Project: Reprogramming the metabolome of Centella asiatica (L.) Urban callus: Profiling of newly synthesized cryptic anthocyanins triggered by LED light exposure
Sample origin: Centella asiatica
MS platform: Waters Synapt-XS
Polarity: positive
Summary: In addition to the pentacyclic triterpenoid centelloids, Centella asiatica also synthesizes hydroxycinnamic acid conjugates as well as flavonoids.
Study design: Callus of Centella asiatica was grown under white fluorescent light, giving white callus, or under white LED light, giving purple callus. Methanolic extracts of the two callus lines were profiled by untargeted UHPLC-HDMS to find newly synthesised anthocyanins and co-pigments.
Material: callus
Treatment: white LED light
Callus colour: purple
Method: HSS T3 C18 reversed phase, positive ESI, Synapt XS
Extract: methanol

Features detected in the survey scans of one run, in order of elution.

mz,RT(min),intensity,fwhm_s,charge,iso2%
280.119,15.64,4.0e2,2,-,-
187.142,15.64,4.6e2,3,-,-
301.098,15.64,3.2e2,7,-,-
939.716,15.65,1.9e2,4,-,-
419.306,15.65,2.2e2,3,-,-
225.155,15.66,4.4e2,16,-,-
283.298,15.66,2.1e2,2,-,-
507.370,15.66,2.1e2,1,-,-
319.253,15.66,1.9e2,5,-,-
242.306,15.67,5.1e2,21,-,-
710.556,15.67,2.7e2,3,-,-
230.162,15.67,3.8e2,7,-,-
280.123,15.67,3.3e2,2,-,-
217.125,15.68,3.6e2,23,-,-
248.189,15.68,4.9e2,2,-,-
158.112,15.68,3.0e2,4,-,-
301.105,15.69,2.8e2,3,-,-
360.276,15.69,3.8e2,13,-,-
297.268,15.69,2.6e2,4,-,-
281.270,15.69,2.4e2,4,-,-
267.292,15.70,3.7e2,8,-,-
403.267,15.71,2.8e2,2,-,-
425.252,15.71,5.5e2,2,1,-
209.123,15.71,2.3e2,19,-,-
167.106,15.71,1.9e2,2,-,-
939.685,15.72,5.0e2,2,-,-
261.153,15.72,2.0e2,4,-,-
355.320,15.72,1.9e2,3,-,-
940.708,15.74,3.0e2,3,-,-
207.140,15.74,4.6e2,2,-,-
167.113,15.74,2.2e2,4,-,-
340.314,15.74,1.9e2,4,-,-
704.577,15.74,2.8e2,6,-,-
710.551,15.75,2.9e2,6,-,-
283.289,15.75,4.3e2,6,-,-
158.111,15.75,3.2e2,4,-,-
577.561,15.76,3.8e2,5,-,-
281.271,15.76,3.6e2,1,-,-
940.684,15.76,3.3e2,4,-,-
231.146,15.77,2.8e2,6,-,-
341.302,15.77,3.0e2,3,-,-
561.448,15.77,2.5e2,1,-,-
601.576,15.78,3.0e2,11,-,-
314.301,15.78,2.8e2,5,-,-
688.573,15.78,2.5e2,7,-,-
355.324,15.78,2.4e2,3,-,-
710.533,15.78,3.0e2,3,-,-
341.295,15.78,2.8e2,4,1,-
934.763,15.78,2.0e2,1,-,-
385.326,15.78,5.6e2,5,-,-
297.271,15.78,2.6e2,8,-,-
577.553,15.79,3.8e2,2,-,-
230.161,15.79,3.4e2,11,-,-
474.391,15.79,2.4e2,3,-,-
644.540,15.79,2.4e2,3,-,-
688.557,15.79,2.3e2,6,-,-
577.571,15.79,3.9e2,2,-,-
709.543,15.79,3.2e2,3,-,-
939.685,15.79,3.1e2,2,-,-
644.562,15.79,2.9e2,3,1,-
688.589,15.79,2.0e2,3,-,-
704.586,15.80,4.0e2,7,1,-
517.414,15.80,3.5e2,6,1,-
561.453,15.80,3.2e2,3,-,-
336.359,15.80,3.0e2,1,-,-
601.539,15.80,2.6e2,4,-,-
167.110,15.80,2.5e2,7,-,-
158.108,15.80,2.3e2,2,-,-
935.748,15.80,2.0e2,3,-,-
280.189,15.80,2.0e2,5,-,-
934.729,15.80,2.8e2,6,1,-
539.463,15.80,2.5e2,3,-,-
452.404,15.80,2.2e2,6,-,-
179.080,15.80,2.0e2,10,-,-
280.289,15.81,4.6e2,3,-,-
495.433,15.81,3.6e2,5,-,-
644.550,15.81,2.5e2,2,-,-
269.288,15.81,2.1e2,2,-,-
939.706,15.81,2.0e2,1,-,-
447.388,15.81,1.8e2,9,-,-
557.496,15.81,3.4e2,5,-,-
269.283,15.81,2.2e2,2,-,-
231.154,15.81,1.8e2,2,-,-
363.343,15.82,5.8e2,6,1,-
687.573,15.82,3.0e2,2,-,-
605.477,15.82,2.0e2,4,-,-
217.129,15.82,1.9e2,3,-,-
283.199,15.82,2.6e2,3,-,-
231.148,15.82,2.2e2,3,-,-
496.462,15.82,1.8e2,2,-,-
408.372,15.82,1.8e2,3,-,-
407.374,15.82,5.3e2,3,-,-
195.141,15.82,4.7e2,6,-,-
495.441,15.82,3.2e2,4,-,-
247.187,15.82,1.8e2,3,-,-
380.373,15.83,4.7e2,5,-,-
239.172,15.83,3.0e2,6,-,-
1084.745,15.83,3.8e2,3,1,23
425.406,15.83,2.5e2,5,-,-
539.456,15.83,1.8e2,1,-,-
601.564,15.84,3.1e2,9,-,-
408.389,15.84,1.8e2,2,-,-
542.876,15.84,1.8e2,2,2,-
1040.731,15.84,4.8e2,1,-,-
469.437,15.84,3.2e2,1,-,-
364.340,15.84,1.8e2,3,-,-
934.743,15.84,2.7e2,7,-,-
199.192,15.85,5.6e2,2,-,-
577.565,15.85,3.9e2,11,-,-
263.262,15.85,2.1e2,2,-,-
709.554,15.85,2.0e2,1,-,-
1040.718,15.85,5.6e2,2,1,-
167.113,15.85,1.9e2,3,-,-
314.305,15.85,2.6e2,4,-,-
338.312,15.85,2.3e2,3,-,-
997.682,15.86,4.4e2,3,1,-
1040.757,15.86,4.4e2,3,-,-
593.571,15.86,2.2e2,2,-,-
957.601,15.87,1.8e2,2,1,-
239.166,15.87,1.8e2,4,-,-
355.325,15.87,1.8e2,4,-,-
935.635,15.87,2.3e2,3,-,-
704.592,15.87,3.2e2,2,-,-
388.374,15.87,2.4e2,3,-,-
936.642,15.87,2.2e2,3,1,-
380.367,15.87,2.1e2,2,-,-
359.269,15.87,2.1e2,4,-,-
953.649,15.88,5.0e2,3,-,-
704.570,15.88,2.5e2,2,-,-
913.596,15.88,2.2e2,3,-,-
910.646,15.88,2.1e2,4,1,-
593.580,15.88,1.8e2,3,-,-
913.611,15.88,2.6e2,2,-,-
934.723,15.88,2.1e2,1,-,-
644.537,15.88,1.9e2,2,-,-
578.567,15.88,1.8e2,2,-,-
354.310,15.88,4.4e2,2,-,-
600.520,15.88,3.2e2,5,-,-
847.580,15.89,2.9e2,2,-,-
891.607,15.89,2.6e2,4,-,-
891.627,15.89,2.3e2,3,1,-
336.342,15.90,2.4e2,3,-,-
341.295,15.90,2.2e2,3,-,-
603.587,15.90,1.9e2,3,-,-
282.289,15.90,2.2e2,2,-,-
280.285,15.90,2.2e2,3,-,-
513.462,15.90,2.1e2,4,-,-
407.374,15.91,5.1e2,3,-,-
380.371,15.91,4.6e2,3,-,-
432.407,15.91,4.4e2,3,1,-
704.589,15.91,3.3e2,8,1,-
476.432,15.91,2.9e2,2,-,-
469.440,15.91,2.4e2,2,-,-
452.411,15.91,1.8e2,4,-,-
230.159,15.91,2.7e2,2,-,-
385.318,15.91,2.4e2,3,-,-
385.331,15.91,2.2e2,5,-,-
776.544,15.92,5.7e2,3,1,-
803.544,15.92,2.5e2,4,1,-
704.565,15.92,2.0e2,1,-,-
777.536,15.92,2.8e2,2,1,-
297.269,15.93,2.5e2,4,-,-
759.506,15.93,2.1e2,3,1,-
732.510,15.93,4.3e2,3,1,-
687.542,15.93,2.6e2,3,-,-
688.571,15.93,2.4e2,5,-,-
338.307,15.93,2.2e2,5,-,-
705.583,15.93,1.8e2,2,1,-
732.520,15.93,4.3e2,2,1,-
230.164,15.93,3.2e2,3,-,-
424.395,15.94,3.7e2,2,-,-
733.507,15.94,2.0e2,2,-,-
644.454,15.94,2.4e2,2,1,-
601.586,15.94,2.1e2,2,-,-
687.554,15.95,3.6e2,6,-,-
688.485,15.95,2.9e2,2,1,-
363.205,15.95,2.9e2,2,-,-
644.462,15.95,2.6e2,2,-,-
208.127,15.95,1.8e2,3,-,-
209.123,15.95,3.5e2,10,-,-
268.292,15.95,3.2e2,5,-,-
297.263,15.95,2.6e2,3,-,-
179.083,15.95,2.0e2,1,-,-
217.128,15.95,1.9e2,5,-,-
199.198,15.96,4.3e2,10,-,-
644.445,15.96,1.9e2,3,-,-
158.111,15.96,3.2e2,8,-,-
275.281,15.96,2.4e2,2,-,-
486.299,15.96,2.2e2,2,-,-
230.162,15.96,3.3e2,8,-,-
239.171,15.96,2.2e2,5,-,-
314.304,15.96,2.0e2,5,-,-
705.591,15.96,2.0e2,3,-,-
280.189,15.96,1.9e2,3,-,-
297.269,15.97,2.8e2,3,-,-
340.350,15.97,2.7e2,2,-,-
179.079,15.98,2.4e2,10,-,-
424.390,15.98,1.9e2,3,-,-
280.183,15.98,1.8e2,4,-,-
337.310,15.99,4.4e2,2,-,-
